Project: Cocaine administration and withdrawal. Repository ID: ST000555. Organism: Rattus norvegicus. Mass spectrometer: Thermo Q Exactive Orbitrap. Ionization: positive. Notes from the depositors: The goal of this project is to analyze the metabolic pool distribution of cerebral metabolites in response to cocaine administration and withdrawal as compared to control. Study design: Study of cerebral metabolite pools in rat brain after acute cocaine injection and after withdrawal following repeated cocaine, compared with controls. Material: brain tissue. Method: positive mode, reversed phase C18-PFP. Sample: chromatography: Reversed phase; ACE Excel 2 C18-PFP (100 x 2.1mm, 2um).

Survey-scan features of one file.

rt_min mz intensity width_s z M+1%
2.17 277.1 4.0e4 2 - -
2.17 228.2 3.4e4 10 - -
2.17 253.2 1.3e5 2 1 20
2.17 280.2 4.9e4 2 - -
2.17 229.2 3.5e4 3 - -
2.18 95.6 4.7e4 9 - -
2.19 192.2 1.1e5 2 - -
2.19 300.3 7.6e4 2 - -
2.19 436.1 7.1e4 2 - -
2.19 194.2 6.9e4 2 - -
2.19 354.0 6.3e4 3 - -
2.19 193.2 5.9e4 2 - -
2.19 402.8 3.3e4 3 - -
2.20 491.4 5.1e4 2 - -
2.20 655.5 3.2e4 2 - -
2.20 399.9 1.2e5 1 - -
2.20 743.5 3.7e4 3 - -
2.21 349.0 1.2e5 2 - -
2.21 281.2 9.4e4 2 - -
2.21 335.8 7.6e4 2 - -
2.21 918.5 7.0e4 1 - -
2.21 744.0 4.8e4 3 - -
2.21 320.2 3.5e4 2 - -
2.22 707.1 6.6e4 3 1 40
2.22 431.0 6.5e4 2 1 33
2.22 870.0 5.8e4 2 - -
2.22 869.4 4.5e4 2 - -
2.22 335.0 4.0e4 3 - -
2.22 321.9 4.0e4 2 - -
2.22 706.8 5.8e4 3 - -
2.22 426.9 4.3e4 2 - -
2.23 471.8 1.1e5 2 - -
2.24 164.1 8.1e4 2 - -
2.24 147.1 7.9e4 3 - -
2.24 298.2 3.8e4 3 - -
2.24 259.3 5.4e4 4 - -
2.24 203.2 3.9e4 4 - -
2.25 456.6 6.0e4 2 - -
2.25 359.4 4.7e4 2 - -
2.26 457.5 3.8e4 2 - -
